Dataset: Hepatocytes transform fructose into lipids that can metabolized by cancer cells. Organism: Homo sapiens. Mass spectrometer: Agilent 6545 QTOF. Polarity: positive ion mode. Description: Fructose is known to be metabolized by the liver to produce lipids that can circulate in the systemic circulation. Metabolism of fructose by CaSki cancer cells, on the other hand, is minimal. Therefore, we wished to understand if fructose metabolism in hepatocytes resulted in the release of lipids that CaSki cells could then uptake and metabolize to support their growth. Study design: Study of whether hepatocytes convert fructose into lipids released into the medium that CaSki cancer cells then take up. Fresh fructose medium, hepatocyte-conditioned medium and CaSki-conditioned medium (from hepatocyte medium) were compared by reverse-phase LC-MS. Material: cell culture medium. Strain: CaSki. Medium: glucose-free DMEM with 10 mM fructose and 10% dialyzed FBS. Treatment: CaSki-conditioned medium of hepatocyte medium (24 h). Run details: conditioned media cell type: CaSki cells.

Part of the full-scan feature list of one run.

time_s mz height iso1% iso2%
190 980.6 4.5e2 - -
191 640.9 4.8e2 - -
191 537.9 3.9e2 - -
191 477.3 3.5e2 - -
193 567.4 3.0e2 - -
194 529.4 4.5e2 - -
194 515.9 3.0e2 - -
195 471.3 5.6e2 - -
195 493.4 4.8e2 - -
195 937.6 3.7e2 - -
195 610.8 3.5e2 - -
196 849.5 5.4e2 - -
198 880.7 3.0e2 - -
200 287.3 4.6e2 - -
200 1254.7 3.5e2 - -
200 1166.7 2.7e2 - -
201 880.8 3.2e2 - -
201 487.4 2.8e2 - -
203 836.6 5.3e2 - -
203 990.7 2.9e2 - -
203 805.5 5.1e2 - -
203 258.3 5.1e2 - -
203 281.3 3.5e2 - -
203 764.8 2.9e2 - -
204 566.8 2.8e2 - -
204 761.5 4.2e2 - -
204 427.3 3.2e2 - -
204 1452.7 2.7e2 - -
205 390.9 5.1e2 - -
208 535.3 4.1e2 - -
210 749.5 3.5e2 - -
212 1254.7 3.2e2 - -
213 253.2 5.3e2 - -
213 717.4 4.4e2 - -
214 1452.7 2.9e2 - -
214 283.2 2.9e2 - -
215 786.8 3.0e2 - -
217 628.4 3.3e2 - -
218 301.2 4.1e2 - -
218 617.5 3.4e2 - -
